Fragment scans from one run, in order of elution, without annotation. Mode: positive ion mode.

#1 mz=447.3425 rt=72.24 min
289.0965: 100
141.0393: 85
307.1785: 38
85.0644: 27
99.0438: 21
148.9396: 8
429.3929: 6

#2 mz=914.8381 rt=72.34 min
897.9668: 100
566.6953: 29
567.6689: 23
897.1639: 15
565.6920: 14
613.7076: 7
641.7077: 7
612.6806: 6
564.6853: 6
640.7010: 6
629.6888: 4
655.6937: 4
630.6850: 4
654.6851: 4

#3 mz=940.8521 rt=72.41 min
923.9485: 100
592.6701: 31
593.6613: 28
923.1494: 11
655.6575: 10
641.6664: 9
640.6829: 9
591.6852: 9
656.6677: 7
315.2916: 5
607.6595: 5
653.6995: 5
922.1340: 5
608.7106: 4
639.7734: 4
612.6419: 3
613.6490: 3
652.6310: 3

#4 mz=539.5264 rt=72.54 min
301.3025: 100
300.3173: 77
282.3267: 21
338.3744: 15
281.1761: 12
522.3868: 9
283.3073: 9
521.5556: 8
225.1611: 8
226.2237: 7
264.2911: 7
155.0828: 6
298.3285: 6
450.5005: 6
297.2390: 5
127.0123: 5
141.0572: 5
263.3236: 4

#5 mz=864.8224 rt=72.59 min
591.6296: 100
565.5960: 85
847.8530: 59
564.6358: 56
590.6440: 47
563.6577: 33
577.6155: 24
579.6749: 17
551.5793: 13
605.6787: 12
566.5934: 11
567.6962: 11
589.5810: 10
593.5603: 10
578.6405: 10
847.0250: 9
846.2238: 7
538.6525: 6

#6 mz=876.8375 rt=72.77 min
577.5531: 100
603.5746: 48
859.8416: 17
575.5381: 6
605.5863: 6
563.5740: 4
591.6122: 3
549.5640: 3

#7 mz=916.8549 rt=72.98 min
899.8678: 100
617.5748: 84
589.5515: 27
643.6013: 18
899.0620: 17
563.5440: 14
566.5651: 12
645.6108: 12
567.5643: 11
631.6148: 11
603.5161: 10
595.6074: 6
594.6036: 6
659.6049: 4
657.5609: 4
593.6844: 4
565.6261: 4
615.5752: 4

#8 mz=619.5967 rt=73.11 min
363.4153: 100
345.3941: 59
391.4652: 36
601.6221: 28
335.4151: 22
336.3998: 19
307.3542: 19
337.3358: 16
281.2720: 13
205.1762: 12
289.2576: 12
135.1152: 11
177.1442: 11
179.1932: 11
233.1919: 10
191.0644: 10
323.3391: 10
247.2811: 10

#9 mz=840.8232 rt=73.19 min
822.8827: 100
823.8920: 32
567.6523: 26
781.7537: 19
780.7247: 13
782.5911: 12
580.8057: 9
566.6294: 9
655.6282: 8
783.7446: 8
818.3312: 7
584.4672: 6
538.4127: 6
565.6536: 6
805.4605: 6
659.7319: 6
537.5158: 5
722.6351: 5

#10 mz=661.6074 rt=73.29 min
349.3549: 100
265.2002: 62
321.2808: 42
405.4114: 38
587.6189: 24
397.4032: 21
377.3806: 18
239.1482: 17
323.3047: 17
643.6156: 17
247.1926: 16
331.3411: 16
293.2278: 12
237.1729: 10
605.5798: 10
305.2879: 9
303.2738: 9
151.0269: 9

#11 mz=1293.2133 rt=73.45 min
1276.2750: 100
1234.2195: 30
1042.8939: 29
1277.0306: 27
1258.6233: 21
1206.3956: 18
1235.1311: 16
1177.8912: 15
1039.7280: 14
1041.9261: 13
1232.1168: 13
1102.8339: 11
1192.3204: 10
1093.1494: 9
1246.5251: 9
1241.5729: 8
1259.3044: 8
1249.8730: 8

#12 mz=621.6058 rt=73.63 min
364.3878: 100
363.3725: 53
346.3546: 44
392.4088: 36
345.3782: 29
365.4185: 23
374.4239: 22
338.3399: 17
281.3509: 15
337.3154: 13
137.0083: 12
393.4118: 12
309.2944: 11
155.0787: 11
373.4499: 10
135.0088: 10
211.0857: 10
151.1045: 10

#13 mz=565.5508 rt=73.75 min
547.5185: 100
309.3639: 84
548.5004: 47
253.2674: 33
297.2954: 27
169.1024: 23
155.1688: 22
505.6564: 21
291.3359: 20
141.1259: 18
371.1032: 18
327.3820: 17
239.2638: 16
127.0401: 13
546.6124: 12
197.1977: 12
529.4130: 12
113.0575: 11

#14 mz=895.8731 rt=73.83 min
877.9724: 100
878.8348: 31
621.6451: 30
837.8251: 23
877.3452: 22
565.6527: 20
836.5752: 19
622.6863: 15
613.7043: 13
639.6014: 12
810.7335: 11
653.6212: 11
713.5052: 11
620.6932: 10
650.7495: 10
594.7837: 9
564.5316: 9
819.6653: 8

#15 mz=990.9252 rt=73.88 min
691.7181: 100
690.7440: 83
605.6158: 49
604.6207: 47
689.7478: 34
973.9440: 24
603.6254: 17
717.7339: 11
688.7433: 11
606.6272: 10
607.6268: 8
578.5969: 8
577.5983: 8
716.7264: 7
576.5625: 7
579.5931: 6
693.7385: 6
692.6730: 6

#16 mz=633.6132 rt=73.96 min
377.3828: 100
615.5802: 58
359.3789: 48
391.4412: 27
321.3308: 19
265.2921: 14
293.3336: 12
573.3776: 11
616.5367: 11
405.3486: 10
373.4535: 10
151.0804: 9
323.3151: 9
261.2634: 9
387.3867: 9
309.3427: 8
351.3769: 8
247.2196: 8

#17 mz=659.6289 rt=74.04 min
641.7863: 100
642.6630: 46
321.3311: 32
599.5856: 24
585.6086: 24
359.4449: 18
265.2484: 17
601.5081: 16
651.0772: 11
349.3729: 11
177.0970: 10
623.7570: 10
571.5901: 9
586.4771: 9
527.4211: 8
387.4759: 8
600.4397: 8
598.8193: 8

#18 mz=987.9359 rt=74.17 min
688.7515: 100
971.0055: 100
969.8520: 68
687.7202: 40
604.5642: 37
603.7144: 28
927.8242: 25
660.7509: 17
951.6551: 13
952.7410: 11
605.6631: 11
928.8094: 10
929.7001: 9
632.7408: 9
602.5726: 9
690.6673: 9
686.8342: 8
714.8178: 7

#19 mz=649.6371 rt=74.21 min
374.4391: 100
631.4904: 47
373.4616: 44
364.4518: 14
169.1864: 13
281.2832: 13
155.1174: 12
151.1425: 12
197.1920: 11
593.3774: 11
225.2162: 11
183.2056: 11
323.3985: 10
137.0781: 10
632.6166: 9
179.2278: 9
263.2227: 9
206.2196: 9

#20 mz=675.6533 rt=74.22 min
392.4469: 100
391.4228: 91
374.4117: 59
373.3996: 53
393.4644: 43
657.7335: 29
375.4163: 26
307.2877: 24
419.4738: 24
657.0474: 12
323.3659: 10
265.2266: 8
261.2580: 8
275.3274: 8
219.1875: 8
233.2715: 7
205.1771: 7
165.1571: 7

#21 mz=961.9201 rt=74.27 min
662.7314: 100
944.9532: 84
688.7109: 72
661.7742: 52
578.6072: 43
687.7537: 41
674.7728: 28
944.1874: 26
660.6869: 25
577.6102: 25
606.6694: 20
673.7607: 18
927.0591: 17
634.6561: 16
605.6392: 16
659.6950: 15
604.6821: 14
690.8506: 14

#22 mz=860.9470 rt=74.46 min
843.8727: 100
842.7614: 31
183.9704: 20
185.0743: 6
563.5986: 6
604.3515: 4
801.7095: 4
575.6631: 4
578.6366: 4
561.5866: 4
800.8837: 4
844.8495: 3
589.6707: 3
800.0864: 3
186.0579: 3
504.3720: 3

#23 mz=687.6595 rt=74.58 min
669.6307: 100
670.6469: 64
432.1131: 57
431.1367: 52
405.4112: 49
430.0821: 37
349.3923: 28
387.4605: 23
433.1200: 22
627.4972: 19
613.6457: 18
628.5242: 15
651.7136: 15
358.3484: 15
429.1233: 14
265.2961: 12
343.0525: 12
373.3410: 11

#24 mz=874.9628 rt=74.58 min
874.9636: 100
184.0727: 17
562.6261: 5
856.9539: 4
618.6893: 2
590.6572: 2
575.5006: 2
646.7188: 1
857.9617: 1
603.5372: 1
185.0759: 1

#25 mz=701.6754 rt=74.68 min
391.4643: 100
419.4902: 86
373.4127: 50
401.4614: 43
683.6765: 22
289.3159: 10
307.3073: 9
233.2124: 8
684.5790: 8
261.3083: 8
275.2690: 7
363.4036: 7
293.3140: 7
191.1658: 6
179.1188: 6
265.2159: 6
205.1433: 6
219.2350: 5

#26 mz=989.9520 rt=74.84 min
690.7503: 100
972.9678: 42
604.6726: 36
689.7599: 32
971.9692: 31
606.6049: 29
603.6436: 26
605.5778: 25
688.7979: 19
716.8166: 16
578.6121: 16
687.9327: 13
715.8702: 12
981.3766: 10
577.5355: 9
930.0455: 8
930.8585: 7
705.5685: 6

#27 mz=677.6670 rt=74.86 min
659.5784: 100
660.6420: 54
617.4876: 33
393.4420: 30
377.3976: 19
619.5630: 19
621.5493: 17
603.4105: 14
641.4836: 14
169.0815: 13
339.3498: 11
183.1395: 11
589.6266: 11
545.5970: 10
661.5699: 10
376.4662: 9
618.6819: 9
308.3624: 8

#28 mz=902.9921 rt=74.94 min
603.6368: 100
886.0161: 66
884.9860: 31
590.8440: 7
601.6029: 7
605.6295: 6
629.5971: 5
577.6849: 4
843.7487: 4
646.8220: 4
867.9355: 3

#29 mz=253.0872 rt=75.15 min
211.0040: 100
235.1828: 88
192.9567: 51
195.0167: 33
196.1431: 27
59.0160: 16
236.2415: 12
169.0422: 10
138.1428: 9
151.0217: 8
207.2201: 6
123.0361: 6
217.1785: 5
165.1275: 5
194.0745: 4
155.0540: 4
181.1680: 4
210.1828: 3

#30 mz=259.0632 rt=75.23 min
241.1966: 100
199.0288: 92
217.1265: 73
242.0714: 39
203.1204: 20
157.0038: 20
197.1432: 18
175.1456: 17
231.1877: 16
185.2080: 15
225.0057: 15
161.1237: 14
177.1495: 13
215.1241: 13
240.1961: 13
189.2013: 13
147.1134: 13
151.0985: 12

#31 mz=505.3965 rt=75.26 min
487.4148: 100
488.3460: 23
496.8266: 18
445.2015: 18
447.3003: 17
469.5675: 8
497.4945: 7
443.4602: 6
411.3591: 5
429.4504: 5
417.3975: 5
462.9432: 5
403.1598: 4
269.1307: 4
463.6953: 3
291.2943: 3
470.4133: 3
151.1098: 3

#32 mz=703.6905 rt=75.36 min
183.9814: 100
685.5789: 74
364.2639: 40
365.2642: 39
391.4499: 36
686.4967: 32
335.3537: 23
419.5092: 17
340.2374: 15
373.4213: 14
307.3303: 14
401.4248: 14
393.4339: 11
375.3981: 11
339.2996: 11
667.6102: 9
643.5288: 8
615.3549: 7

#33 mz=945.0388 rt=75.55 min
928.0589: 100
927.0540: 43
782.7451: 16
783.6367: 10
645.7524: 9
884.8360: 9
859.4706: 6
885.8209: 5
909.7136: 4
887.1600: 4
671.6993: 4
211.1633: 4
673.6547: 3
645.1100: 3

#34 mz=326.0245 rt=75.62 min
266.9885: 100
266.0050: 43
224.9783: 32
265.9826: 9
222.9932: 6
223.9775: 6

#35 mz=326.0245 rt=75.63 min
266.0128: 100
308.2467: 62
307.3301: 47
267.0313: 32
309.3181: 22
265.1736: 14
263.1462: 10
281.2272: 8
290.2732: 8
284.2601: 7
137.1413: 5
268.2312: 5
238.0903: 5
280.2601: 4
251.2444: 4
298.2845: 4
180.9838: 4
212.1527: 4

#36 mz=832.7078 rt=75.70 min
183.9592: 100
773.5875: 19
814.6935: 17
354.9943: 16
815.7476: 9
797.6884: 5
356.0859: 5
576.0697: 5
772.6785: 5
561.5140: 5
774.5817: 4
747.6290: 4
577.1058: 4
280.9629: 4
649.5655: 4
796.4954: 4
789.6219: 4

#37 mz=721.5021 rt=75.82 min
703.7025: 100
184.0679: 55
661.6321: 42
702.9432: 36
704.7539: 32
300.3322: 27
663.5723: 19
338.3961: 14
580.6237: 12
679.6313: 12
493.4341: 11
597.6356: 11
685.6464: 10
647.5743: 9
675.9130: 9
660.8724: 9
623.7039: 9
678.0746: 8

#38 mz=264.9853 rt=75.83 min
222.9760: 100
264.9859: 39
223.9776: 37
221.9920: 17
224.9782: 9
247.2409: 6
241.9868: 4
251.9821: 4
247.9710: 4
109.1007: 3
97.1005: 3
95.0850: 3

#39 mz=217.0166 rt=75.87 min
157.0253: 100
199.1515: 51
173.0192: 44
155.0284: 23
59.0916: 16
157.8983: 9
161.0926: 8
175.0336: 8
115.0416: 7
198.1308: 6
171.1120: 5
133.0759: 5
128.8852: 4
182.1082: 3
183.1289: 3

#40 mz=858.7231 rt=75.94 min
183.9780: 100
840.7141: 13
841.6105: 6
799.7007: 5
798.9675: 5
602.0585: 4
574.8371: 3
594.5892: 3

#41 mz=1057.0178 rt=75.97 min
1040.2413: 100
1039.2000: 98
997.8175: 37
1038.5231: 36
997.1296: 36
1022.1816: 31
757.8968: 28
999.2602: 27
972.1602: 25
783.6312: 21
355.1796: 18
896.1413: 16
895.3329: 15
1014.8839: 14
1004.1910: 13
784.6156: 13
1026.0392: 12
967.7598: 12

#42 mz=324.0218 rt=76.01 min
306.2697: 100
305.2708: 60
264.1299: 59
265.1399: 43
307.2776: 24
263.2291: 20
266.1880: 13
288.3278: 12
279.2689: 9
151.1574: 8
281.2597: 7
296.2252: 7
267.0935: 7
278.2439: 7
180.0565: 6
280.2838: 6
249.2932: 5
268.2140: 5

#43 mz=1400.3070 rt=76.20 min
1383.3536: 100
1382.5087: 17
1381.7559: 16
1091.1731: 10
1339.7889: 10
886.9346: 7
1357.3556: 7
1327.3615: 6
1342.6661: 6
600.5957: 6
1077.0082: 5
1108.2513: 5
1159.0470: 5
1301.4891: 5
328.3630: 5
613.6603: 5
753.8258: 4
367.3006: 4

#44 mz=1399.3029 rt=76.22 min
1382.3348: 100
1380.9238: 13
1147.0603: 6
747.7780: 6
531.6338: 6
851.6840: 6
685.7516: 6
1021.9637: 6
327.3262: 5
847.8225: 5
1362.8927: 5
755.8387: 5
1316.9832: 5
1090.0406: 5
415.4269: 5
1355.6250: 5
1226.3580: 4
405.3847: 4

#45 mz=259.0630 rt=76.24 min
241.1479: 100
217.0786: 87
242.1288: 64
199.1585: 56
215.0466: 40
203.1745: 33
163.1397: 24
156.9198: 18
198.1124: 15
147.1328: 14
159.0867: 13
201.2123: 13
177.1057: 11
216.0996: 11
137.1249: 10
140.9618: 9
172.1809: 9
135.1244: 8

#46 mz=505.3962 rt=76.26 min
487.3645: 100
488.3983: 25
447.2314: 22
496.9621: 21
445.3474: 20
461.3313: 10
469.3271: 9
417.3351: 8
443.4921: 7
446.1622: 6
463.3312: 4
470.2596: 4
351.2177: 4
459.4401: 4
283.0637: 4
448.2578: 4
428.4942: 4
389.2396: 3

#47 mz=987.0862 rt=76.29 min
970.0869: 100
969.0569: 57
687.6477: 54
603.7023: 34
902.5665: 26
929.1247: 23
928.0587: 19
978.7118: 14
944.9136: 13
951.1445: 13
927.2064: 12
659.9547: 11
870.1899: 11
605.7059: 9
733.7535: 9
783.8110: 9
808.6837: 8
703.9382: 8

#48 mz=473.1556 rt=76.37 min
195.0355: 100
417.2175: 85
237.0821: 59
361.1551: 31
116.9678: 11
103.0749: 10
325.1614: 6
399.2028: 4
100.1114: 4
211.0942: 4
267.1167: 4
186.8949: 3

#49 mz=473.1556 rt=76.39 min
237.0763: 100
417.2867: 59
455.3958: 25
195.0838: 8
413.3611: 7
415.3043: 6
454.5125: 6
456.4326: 5
414.4290: 4
341.2711: 4
437.2078: 3
412.7301: 3

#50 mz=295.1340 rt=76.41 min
277.2004: 100
237.1320: 21
235.0983: 20
278.2740: 16
259.2370: 11
179.0764: 9
276.2375: 8
221.1038: 8
251.2377: 7
239.2725: 7
253.2174: 7
123.0294: 6
249.2425: 6
207.1119: 6
197.1619: 5
209.2646: 4
263.3020: 4
169.1678: 4

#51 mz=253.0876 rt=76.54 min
235.1511: 100
210.9987: 92
193.0051: 80
196.1509: 27
195.0110: 27
236.1957: 18
168.9549: 15
217.1573: 11
138.1542: 9
58.9615: 9
207.1412: 8
178.2232: 7
194.0460: 7
209.1733: 6
111.0907: 5
151.0037: 5
225.2339: 4
179.2188: 4

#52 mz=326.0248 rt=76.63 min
266.9886: 100
266.0051: 43
224.9783: 33
223.9776: 7
222.9933: 5

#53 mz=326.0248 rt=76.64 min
266.0482: 100
308.3456: 55
267.0719: 36
307.2570: 35
309.3265: 21
265.0916: 15
289.3002: 7
284.1812: 6
268.1885: 6
291.2141: 5
290.2566: 5
282.2523: 5
238.1764: 4
263.1683: 4
251.2469: 4
137.0454: 4
223.2374: 4
181.1722: 4

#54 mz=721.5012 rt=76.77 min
184.0729: 100
185.0767: 9

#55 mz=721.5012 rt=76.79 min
703.6028: 100
661.5063: 51
704.6924: 48
184.0258: 42
597.5828: 34
663.3403: 28
356.4217: 25
662.4539: 20
702.6371: 19
705.6047: 19
678.6495: 14
685.6927: 14
437.3182: 12
185.0605: 10
664.2946: 10
615.2136: 10
637.4252: 10
659.4243: 10

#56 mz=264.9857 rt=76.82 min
222.9759: 100
264.9857: 73
223.9775: 30
221.9919: 15
247.2412: 8
224.9778: 6
247.9708: 6
241.9868: 3

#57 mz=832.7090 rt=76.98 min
183.9828: 100
773.5390: 24
355.0568: 14
815.7482: 14
814.7776: 13
772.5159: 11
774.9158: 9
747.5425: 6
649.6263: 5
561.5936: 4
576.2579: 3
429.2194: 3

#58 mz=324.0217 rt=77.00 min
306.2690: 100
264.0894: 66
305.2849: 53
265.0462: 48
307.3059: 38
278.2244: 15
179.0374: 10
266.0811: 10
235.2697: 9
261.2190: 9
239.1642: 8
225.1401: 7
236.1318: 6
279.2897: 6
251.2664: 6
195.1926: 6
165.0242: 6
237.1482: 6

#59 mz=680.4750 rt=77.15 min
662.6329: 100
663.5477: 49
624.4863: 40
622.8300: 30
620.5255: 22
621.4786: 15
623.5286: 13
535.6396: 12
661.9218: 12
644.6517: 10
568.5542: 9
672.2003: 9
530.6728: 8
325.3665: 7
618.6940: 7
608.4320: 6
665.0049: 6
606.5311: 6

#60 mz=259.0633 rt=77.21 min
241.1620: 100
217.0805: 58
199.2255: 31
156.9791: 29
240.2523: 24
242.1464: 24
213.2213: 15
215.1667: 15
177.1380: 14
135.1436: 14
198.1566: 12
201.1651: 10
223.2097: 8
216.1677: 8
151.1252: 8
136.9541: 6
95.0465: 6
212.0854: 6

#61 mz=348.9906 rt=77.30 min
331.2630: 100
289.1514: 36
291.1919: 22
330.2990: 22
332.3103: 16
306.2263: 12
303.3651: 12
305.1682: 12
267.0545: 10
287.2555: 9
211.2174: 9
288.2665: 8
233.1812: 8
195.1514: 7
123.1096: 7
151.0403: 7
247.1854: 7
204.9127: 7

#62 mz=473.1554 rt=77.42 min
195.0355: 100
417.2176: 93
237.0821: 50
361.1548: 35
103.0748: 13
116.9672: 8
399.1884: 4
320.9636: 4
253.1431: 4
128.8616: 3
181.0828: 3
193.1928: 3
170.9174: 3
233.7454: 3

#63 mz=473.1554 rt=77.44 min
236.9988: 100
417.2473: 64
455.3993: 19
413.2606: 11
194.8963: 10
415.2700: 10
456.3401: 7
454.4392: 6
388.1341: 6
437.3959: 4
385.3615: 4
399.3639: 4
429.6978: 3
341.2166: 3

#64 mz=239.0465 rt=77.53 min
196.0390: 100
116.9676: 77
138.0001: 70
179.0265: 56
197.0402: 48
195.0356: 44
180.9945: 38
117.9709: 33
162.0000: 30
182.1536: 14
222.1845: 5
134.9781: 5
180.0107: 5
196.1688: 4
156.0105: 4
138.9839: 4
221.2010: 3
120.9733: 3

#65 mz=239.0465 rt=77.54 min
179.0218: 100
196.0371: 57
221.1802: 39
197.0362: 37
195.0431: 26
182.2202: 10
133.1258: 6
222.1822: 6
181.1029: 6
193.1979: 5
178.0251: 4
203.1180: 3
124.0723: 3

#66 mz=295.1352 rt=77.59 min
277.2195: 100
237.0633: 26
235.2004: 22
178.9704: 20
278.2242: 16
249.2435: 15
221.2099: 11
259.1887: 10
207.1148: 9
253.1755: 9
159.1935: 7
239.2692: 6
181.0869: 5
157.1274: 5
193.0636: 4
137.1375: 4
251.0561: 4
238.0487: 4

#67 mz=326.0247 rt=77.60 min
266.9853: 100
224.9782: 60
223.9940: 39
267.0081: 29
249.9733: 18
266.0049: 17
98.9836: 14
267.9922: 7
233.0356: 5
153.0695: 4
183.0214: 4
174.9922: 3

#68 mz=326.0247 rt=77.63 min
267.0258: 100
309.2477: 36
251.0069: 34
197.0645: 9
268.1399: 9
133.1172: 9
308.3487: 9
285.2421: 7
310.3257: 7
245.0945: 7
269.2200: 6
177.1378: 5
183.1465: 5
137.1384: 5
175.0912: 5
123.0981: 5
266.1975: 4
253.2867: 4

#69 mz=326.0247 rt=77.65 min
266.0052: 100
308.2283: 39
266.9989: 34
307.2482: 26
309.2458: 12
265.0138: 11
268.2241: 9
181.0557: 8
193.0939: 5
283.1199: 5
289.3016: 5
282.2249: 4
251.2517: 4
284.1094: 4
238.1844: 4
237.2099: 4
291.2159: 4
281.1807: 3

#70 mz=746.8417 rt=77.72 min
746.8452: 100
184.0729: 28
703.4655: 2
605.4886: 1

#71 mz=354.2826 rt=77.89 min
103.0044: 100
175.0047: 49
337.2555: 29
336.1542: 24
294.2777: 8
318.1773: 4
296.1455: 4
319.1711: 4
312.1758: 3
295.1341: 3

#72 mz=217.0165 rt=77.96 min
157.0575: 100
173.1113: 41
155.0450: 39
199.1900: 28
58.9882: 26
176.0135: 9
175.1024: 8
158.1441: 7
198.2334: 6
200.1087: 5
110.9459: 4
115.0540: 3
149.1515: 3

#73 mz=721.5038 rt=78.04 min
184.0726: 100
338.3769: 39
632.7031: 13
185.0767: 8
339.3802: 8
400.9950: 6
567.6215: 6
633.7078: 6
566.6183: 5
146.9815: 4

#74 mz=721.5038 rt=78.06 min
703.6247: 100
661.4852: 66
184.1081: 47
567.8310: 41
338.4040: 40
662.7786: 37
704.5608: 37
632.8618: 33
566.7178: 27
636.3268: 25
633.7889: 21
685.4974: 21
664.4039: 20
637.2902: 19
663.4971: 16
597.6528: 16
702.6847: 16
580.7848: 16

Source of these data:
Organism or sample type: Homo sapiens
Instrument: LTQ Orbitrap Velos
Sample: method: lipidomics, positive mode; time: 3 hours; material: Calu-3 2B4 cells; treatment: MERS-CoV delta16 mutant infection
Data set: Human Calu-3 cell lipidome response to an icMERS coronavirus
